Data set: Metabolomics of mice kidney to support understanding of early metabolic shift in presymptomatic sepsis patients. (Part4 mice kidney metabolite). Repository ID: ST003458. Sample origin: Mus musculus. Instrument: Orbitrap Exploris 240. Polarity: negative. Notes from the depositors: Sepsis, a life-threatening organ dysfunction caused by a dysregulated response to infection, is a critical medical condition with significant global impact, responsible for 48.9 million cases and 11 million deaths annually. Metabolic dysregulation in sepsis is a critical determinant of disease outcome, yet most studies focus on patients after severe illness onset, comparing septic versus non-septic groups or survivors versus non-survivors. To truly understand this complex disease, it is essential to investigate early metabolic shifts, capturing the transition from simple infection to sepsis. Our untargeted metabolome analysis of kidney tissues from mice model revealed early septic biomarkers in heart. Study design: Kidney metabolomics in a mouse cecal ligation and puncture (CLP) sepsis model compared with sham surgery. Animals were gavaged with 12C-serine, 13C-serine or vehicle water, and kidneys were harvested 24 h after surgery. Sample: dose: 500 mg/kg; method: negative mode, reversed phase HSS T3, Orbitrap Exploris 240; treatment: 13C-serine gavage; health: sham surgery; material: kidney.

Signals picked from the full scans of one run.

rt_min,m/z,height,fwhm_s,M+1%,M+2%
5.79,461.172,1.7e5,2,-,-
5.79,100.004,1.6e5,3,-,-
5.79,146.082,1.5e5,3,-,-
5.79,244.100,1.5e5,3,-,-
5.79,528.097,1.4e5,3,-,-
5.79,304.996,1.4e5,3,-,-
5.79,353.967,1.3e5,3,-,-
5.79,417.953,1.3e5,3,-,-
5.79,488.130,1.1e5,2,-,-
5.79,421.209,1.1e5,3,-,-
5.79,313.026,9.6e4,3,-,-
5.79,370.995,9.0e4,3,-,-
5.79,347.031,8.8e4,3,-,-
5.79,366.982,8.7e4,3,-,-
5.79,386.016,8.6e4,3,-,-
5.79,346.962,8.5e4,3,-,-
5.79,351.970,8.1e4,3,-,-
5.79,256.077,7.8e4,3,-,-
5.79,347.970,7.2e4,3,-,-
5.79,355.965,7.1e4,3,-,-
5.79,402.979,7.0e4,3,-,-
5.79,340.973,6.8e4,3,-,-
5.79,288.157,6.6e4,2,-,-
5.79,358.070,6.4e4,3,-,-
5.79,219.101,6.2e4,4,-,-
5.79,354.078,6.2e4,3,-,-
5.79,341.981,5.9e4,3,-,-
5.79,382.939,5.6e4,3,-,-
5.79,269.019,5.5e4,5,-,-
5.79,360.071,5.2e4,3,-,-
5.79,306.077,5.1e4,3,-,-
5.79,380.183,5.0e4,3,-,-
5.79,407.924,5.0e4,3,-,-
5.79,330.167,4.9e4,2,-,-
5.80,230.997,2.4e5,3,-,-
5.80,829.419,6.3e4,3,-,-
5.80,260.072,4.7e4,3,-,-
5.81,247.112,3.4e5,3,-,-
5.81,272.162,5.7e4,3,-,-
5.83,102.949,2.8e5,11,-,-
5.84,358.198,2.7e5,3,22,-
5.84,332.031,1.7e5,3,-,-
5.84,286.177,1.7e5,3,16,-
5.84,311.974,1.5e5,3,-,-
5.84,322.003,1.4e5,3,-,-
5.84,287.034,5.8e4,3,-,-
5.85,245.114,2.4e5,3,-,-
5.85,366.015,1.3e5,3,-,-
5.85,355.987,1.1e5,3,-,-
5.85,227.104,1.1e5,3,-,-
5.85,130.087,8.1e4,3,-,-
5.86,300.041,1.9e5,3,-,-
5.86,290.013,1.5e5,3,-,-
5.86,269.112,1.1e5,3,-,-
5.86,595.359,1.1e5,2,-,-
5.86,348.995,8.9e4,3,-,-
5.86,473.147,8.4e4,3,-,-
5.86,404.005,8.2e4,2,-,-
5.86,549.235,8.1e4,3,-,-
5.86,509.124,6.8e4,3,-,-
5.86,359.024,6.8e4,2,-,-
5.86,157.135,5.2e4,3,-,-
5.86,342.052,5.0e4,3,-,-
5.87,301.049,2.2e5,3,-,-
5.87,291.021,1.9e5,3,-,-
5.87,326.997,1.5e5,3,-,-
5.87,303.050,1.0e5,3,-,-
5.87,414.034,9.1e4,3,-,-
5.87,446.980,8.6e4,3,-,-
5.87,344.051,8.0e4,3,-,-
5.87,328.994,8.0e4,3,-,-
5.87,334.023,7.4e4,3,-,-
5.87,317.093,7.0e4,3,-,-
5.87,233.097,6.1e4,3,-,-
5.88,288.156,1.2e5,2,-,-
5.88,486.178,1.1e5,3,-,-
5.88,324.133,7.7e4,2,-,-
5.89,356.000,2.9e5,3,24,62
5.89,345.128,2.7e5,3,-,-
5.89,304.130,1.7e5,3,-,-
5.89,331.060,1.0e5,3,-,-
5.89,338.149,9.7e4,3,-,-
5.89,500.284,9.4e4,3,-,-
5.89,299.122,8.4e4,3,-,-
5.89,333.060,7.7e4,3,-,-
5.89,520.289,7.2e4,3,-,-
5.89,416.165,7.1e4,4,-,-
5.90,102.949,2.9e5,8,-,-
5.90,170.871,1.9e5,21,-,-
5.90,471.207,8.2e4,3,-,-
5.90,393.191,5.6e4,3,-,-
5.92,217.866,3.3e5,19,-,-
5.92,229.874,2.2e5,19,-,-
5.92,219.845,1.8e5,19,-,-
5.92,221.843,1.1e5,19,-,-
5.92,123.902,8.3e4,19,-,-
5.92,459.171,7.7e4,3,-,-
5.92,331.178,6.9e4,3,-,-
5.92,279.084,6.6e4,3,-,-
5.92,201.889,6.6e4,15,-,-
5.92,238.875,5.9e4,11,-,-
5.92,677.332,5.6e4,3,-,-
5.92,148.879,5.5e4,16,-,-
5.92,303.913,5.4e4,20,-,-
5.92,199.899,5.3e4,15,-,-
5.92,318.110,5.3e4,3,-,-
5.93,137.899,2.4e5,20,-,-
5.93,207.837,1.7e5,6,-,-
5.93,205.840,1.6e5,7,-,-
5.93,238.858,8.8e4,19,-,-
5.93,762.414,7.8e4,3,73,-
5.93,231.871,7.2e4,19,-,-
5.93,149.887,7.2e4,20,-,-
5.93,257.819,5.5e4,15,-,-
5.93,240.855,5.4e4,19,-,-
5.93,219.863,5.0e4,19,-,-
5.93,275.880,4.8e4,19,-,-
5.94,172.991,2.4e5,3,-,-
5.94,172.868,1.3e5,39,-,-
5.94,497.237,1.3e5,3,-,-
5.94,185.845,1.1e5,21,-,-
5.94,193.877,9.0e4,20,-,-
5.94,248.887,8.9e4,20,-,-
5.94,343.130,8.0e4,3,-,-
5.94,358.198,7.2e4,3,-,-
5.94,345.178,6.9e4,5,-,-
5.94,133.907,5.0e4,19,-,-
5.95,356.017,2.7e5,3,30,13
5.95,558.236,1.4e5,2,-,-
5.95,355.028,1.3e5,3,-,-
5.95,329.081,1.2e5,3,-,-
5.95,311.107,1.0e5,3,-,-
5.95,319.052,9.3e4,3,-,-
5.95,533.346,6.6e4,3,-,-
5.95,377.027,6.3e4,2,-,-
5.95,827.437,5.6e4,3,-,-
5.95,328.073,5.6e4,3,-,-
5.95,331.081,5.3e4,3,-,-
5.95,391.994,4.8e4,2,-,-
5.96,372.944,6.8e4,3,-,-
5.96,294.084,6.6e4,2,-,-
5.96,286.177,6.1e4,3,-,-
5.96,382.972,5.8e4,3,-,-
5.97,678.278,1.2e5,3,-,-
5.97,248.079,7.5e4,3,-,-
5.97,359.183,6.8e4,3,-,-
5.98,241.119,1.6e5,3,-,-
5.98,373.123,1.4e5,3,-,-
5.98,358.047,1.2e5,3,-,-
5.98,313.049,1.1e5,3,-,-
5.98,281.112,9.5e4,3,-,-
5.98,348.018,9.0e4,3,-,-
5.98,332.146,6.3e4,3,-,-
5.98,865.382,5.4e4,3,29,42
5.99,330.204,3.2e5,3,17,-
5.99,641.346,8.8e4,3,60,-
5.99,187.061,7.1e4,3,-,-
5.99,444.196,6.3e4,3,-,-
6.00,257.913,7.2e4,38,-,-
6.02,130.087,1.4e5,3,-,-
6.02,267.096,9.9e4,3,-,-
6.02,359.107,9.3e4,3,-,-
6.02,471.207,8.4e4,3,-,-
6.02,344.031,8.1e4,3,-,-
6.02,393.191,7.9e4,3,-,-
6.02,345.039,6.3e4,2,-,-
6.03,300.193,2.3e5,3,12,-
6.03,230.997,1.1e5,4,-,-
6.03,414.186,1.1e5,4,-,-
6.03,227.997,6.6e4,3,-,-
6.03,947.508,5.7e4,3,-,-
6.04,227.140,3.5e5,15,14,-
6.04,128.878,1.4e5,47,-,-
6.04,315.168,5.9e4,3,-,-
6.05,408.077,3.9e5,3,20,-
6.05,319.984,1.5e5,4,-,-
6.05,371.230,1.3e5,4,19,-
6.05,264.957,1.1e5,3,-,-
6.05,321.985,1.0e5,3,-,-
6.05,254.928,1.0e5,3,18,57
6.05,309.955,9.2e4,4,-,-
6.05,274.986,9.0e4,4,-,-
6.05,319.098,8.7e4,3,-,-
6.05,330.061,7.4e4,3,-,-
6.05,357.080,5.7e4,3,-,-
6.05,350.172,5.5e4,3,-,-
6.06,407.144,1.3e5,3,-,-
6.06,438.073,1.2e5,3,-,-
6.06,817.433,1.1e5,3,-,-
6.06,448.137,8.8e4,4,-,-
6.06,449.252,7.7e4,3,-,-
6.06,428.044,7.7e4,3,-,-
6.06,373.173,7.2e4,3,-,-
6.06,332.014,6.7e4,3,-,-
6.06,347.089,6.3e4,3,-,-
6.06,370.121,6.2e4,3,-,-
6.06,418.016,5.3e4,3,-,-
6.06,318.167,5.3e4,3,-,-
6.06,377.965,5.3e4,3,-,-
6.06,357.961,4.9e4,3,-,-
6.07,467.262,1.5e5,3,-,-
6.07,350.020,1.4e5,3,-,-
6.07,339.992,1.4e5,3,30,-
6.07,584.758,1.4e5,3,55,-
6.07,557.186,9.9e4,3,-,-
6.07,365.096,9.9e4,3,-,-
6.07,375.969,8.0e4,3,-,-
6.07,473.187,7.5e4,4,-,-
6.07,351.029,5.9e4,3,-,-
6.07,422.192,5.5e4,3,-,-
6.08,171.012,1.3e5,3,-,-
6.08,423.037,1.1e5,3,-,-
6.08,138.907,7.5e4,94,-,-
6.08,212.002,5.7e4,3,-,-
6.09,334.144,1.8e5,3,-,-
6.09,378.039,6.2e4,3,-,-
6.09,202.109,5.3e4,3,-,-
6.11,302.172,1.4e5,3,-,-
6.11,444.196,1.2e5,3,-,-
6.11,213.915,7.1e4,20,-,-
6.11,387.189,6.0e4,3,-,-
6.11,318.149,6.0e4,3,-,-
6.11,437.052,5.8e4,3,-,-
6.11,375.171,5.0e4,3,-,-
6.11,387.056,4.8e4,5,-,-
6.12,354.020,3.2e5,3,-,-
6.12,127.870,2.4e5,5,-,-
6.12,356.017,2.0e5,3,-,-
6.12,357.251,1.3e5,3,-,-
6.12,674.342,9.3e4,2,-,-
6.12,204.030,5.7e4,3,-,-
6.12,430.231,5.0e4,3,-,-
6.13,288.157,3.0e5,3,15,-
6.13,396.021,2.8e5,2,-,-
6.13,346.162,1.9e5,3,14,-
6.13,385.993,1.5e5,3,-,-
6.13,320.162,1.2e5,3,-,-
6.13,366.015,1.0e5,3,-,-
6.13,398.018,9.8e4,3,-,-
6.13,315.117,9.2e4,5,-,-
6.13,329.183,7.8e4,4,-,-
6.13,599.316,6.7e4,3,-,-
6.13,92.920,5.8e4,83,-,-
6.14,406.050,3.5e5,3,-,-
6.14,156.067,2.0e5,3,-,-
6.14,408.178,1.4e5,3,28,-
6.14,375.120,1.3e5,3,-,-
6.14,394.198,7.9e4,4,-,-
6.14,276.981,6.8e4,3,-,-
6.14,358.198,5.3e4,3,-,-
6.15,300.193,2.9e5,3,-,-
6.15,260.104,1.7e5,3,-,-
6.15,274.120,1.7e5,3,-,-
6.15,116.035,1.3e5,3,-,-
6.15,286.177,1.3e5,3,-,-
6.15,414.186,1.1e5,3,-,-
6.15,190.100,9.7e4,3,-,-
6.15,491.291,9.3e4,3,-,-
6.15,350.172,9.0e4,3,-,-
6.15,245.114,8.5e4,3,-,-
6.15,337.976,8.1e4,3,-,-
6.15,931.479,4.8e4,3,-,-
6.16,348.005,4.0e5,3,-,-
6.16,349.013,3.2e5,3,-,-
6.16,385.257,1.7e5,3,-,-
6.16,642.322,1.7e5,2,-,-
6.16,271.070,1.5e5,3,-,-
6.16,329.081,1.4e5,3,-,-
6.16,485.224,1.4e5,3,-,-
6.16,297.143,1.3e5,3,-,-
6.16,343.148,1.2e5,3,-,-
6.16,338.984,1.2e5,3,-,-
6.16,319.052,1.1e5,4,-,-
6.16,558.236,9.8e4,3,-,-
6.16,370.084,8.9e4,3,-,-
6.16,378.167,8.8e4,3,33,-
6.16,394.011,7.9e4,3,-,-
6.16,407.207,7.3e4,5,-,-
6.16,365.130,7.2e4,3,-,-
6.16,393.191,7.1e4,3,-,-
6.16,357.025,7.0e4,5,-,-
6.16,372.214,6.9e4,3,-,-
6.16,328.955,6.3e4,3,-,-
6.16,431.288,6.3e4,3,-,-
6.16,471.208,6.2e4,3,-,-
6.16,364.188,6.1e4,3,-,-
6.16,417.000,6.0e4,3,-,-
6.16,314.133,5.0e4,3,-,-
6.16,494.943,4.8e4,3,-,-
6.17,145.051,1.7e5,5,-,-
6.17,366.214,1.5e5,3,-,-
6.17,318.167,1.2e5,3,-,-
6.17,355.028,1.0e5,6,-,-
6.17,402.149,1.0e5,5,-,-
6.17,324.133,9.2e4,3,-,-
6.17,328.073,6.1e4,3,-,-
6.17,346.209,6.0e4,3,-,-
6.18,587.230,1.2e5,3,-,-
6.18,536.233,1.1e5,3,-,-
6.18,148.044,7.3e4,3,-,-
6.19,370.002,3.8e5,3,17,28
6.19,509.213,2.8e5,3,-,-
6.19,359.974,2.2e5,3,-,-
6.19,117.056,1.5e5,3,-,-
6.19,335.034,1.3e5,3,-,-
6.19,142.051,1.0e5,3,-,-
6.19,360.981,9.3e4,3,-,-
6.19,325.005,8.7e4,3,-,-
6.19,303.096,8.5e4,3,-,-
6.20,354.007,3.1e5,3,25,28
6.20,364.036,2.9e5,3,29,-
6.20,379.112,2.9e5,3,-,-
6.20,319.984,2.5e5,3,-,-
6.20,274.986,1.6e5,3,-,-
6.20,389.984,1.6e5,3,27,50
6.20,254.928,1.4e5,3,13,54
6.20,733.387,1.3e5,3,90,-
6.20,309.955,1.3e5,3,-,-
6.20,361.971,1.1e5,3,-,-
6.20,215.002,1.0e5,3,-,-
6.20,338.149,1.0e5,3,-,-
6.20,416.165,9.9e4,5,-,-
6.20,333.107,8.6e4,3,-,-
6.20,464.089,8.4e4,3,-,-
6.20,306.004,7.6e4,3,-,-
6.20,197.043,7.3e4,3,-,-
6.20,269.984,6.7e4,3,-,-
6.20,220.065,6.6e4,3,-,-
6.20,399.189,6.6e4,3,-,-
6.20,266.954,5.7e4,3,-,-
6.20,189.077,5.3e4,3,-,-
6.20,367.045,5.3e4,3,-,-
6.20,273.978,5.2e4,3,-,-
6.20,258.146,4.9e4,5,-,-
6.20,214.033,4.9e4,3,-,-
6.20,257.984,4.8e4,3,-,-
6.20,420.916,4.7e4,3,-,-
6.22,691.817,1.6e5,3,70,-
6.22,259.130,1.4e5,3,-,-
6.22,470.226,1.2e5,3,-,-
6.22,389.223,1.0e5,3,-,-
6.22,272.162,8.5e4,3,-,-
6.22,392.183,8.2e4,3,-,-
6.22,371.230,7.5e4,3,-,-
6.22,360.178,5.8e4,4,-,-
6.22,517.288,5.2e4,3,-,-
6.22,619.751,4.7e4,3,-,-
6.23,501.218,2.9e5,3,21,-
6.23,158.082,2.0e5,3,-,-
6.23,423.202,1.5e5,4,24,-
6.23,388.173,1.2e5,3,-,-
6.23,582.362,9.7e4,3,-,-
6.23,712.436,7.7e4,3,-,-
6.23,551.197,5.0e4,3,-,-
6.24,219.845,1.1e5,9,-,-
6.24,827.500,1.0e5,3,-,-
6.24,288.157,8.9e4,3,-,-
6.24,373.209,8.1e4,3,-,-
6.24,450.221,7.5e4,3,-,-
6.24,205.840,7.3e4,8,-,-
6.24,207.837,7.3e4,9,-,-
6.24,242.049,7.3e4,3,-,-
6.24,387.225,5.9e4,3,-,-
6.24,574.303,5.5e4,3,-,-
6.25,400.134,3.5e5,3,17,-
6.25,322.118,2.9e5,3,14,37
6.25,406.050,2.3e5,3,-,-
6.25,396.021,1.8e5,3,-,-
6.25,302.172,1.6e5,3,-,-
6.25,330.167,1.5e5,5,-,-
6.25,254.115,1.3e5,3,-,-
6.25,382.175,1.3e5,3,-,-
6.25,349.136,9.9e4,3,-,-
6.25,375.121,9.2e4,3,-,-
6.25,385.993,8.5e4,3,-,-
6.25,398.018,8.3e4,2,-,-
6.25,436.134,6.3e4,3,-,-
6.25,221.843,5.9e4,9,-,-
6.26,460.191,1.7e5,3,-,-
6.26,444.196,1.5e5,3,-,-
6.26,322.141,1.5e5,3,-,-
6.26,366.180,1.1e5,3,-,-
6.26,605.258,1.0e5,3,-,-
6.26,315.096,8.3e4,3,-,-
6.26,392.031,7.9e4,3,-,-
6.26,364.151,5.8e4,3,-,-
6.26,275.104,5.8e4,3,-,-
6.26,690.358,5.4e4,3,-,-
6.27,429.235,1.0e5,3,-,-
6.27,488.273,5.1e4,3,-,-
6.28,261.088,3.8e5,3,-,-
6.28,753.474,1.3e5,3,-,-
6.28,145.051,1.1e5,3,-,-
6.28,500.309,7.2e4,3,-,-
6.28,432.106,6.4e4,3,-,-
6.28,471.208,6.2e4,4,-,-
6.28,301.081,5.2e4,3,-,-
6.29,300.193,1.3e5,4,-,-
6.29,311.943,1.2e5,3,-,-
6.29,599.228,1.1e5,3,-,-
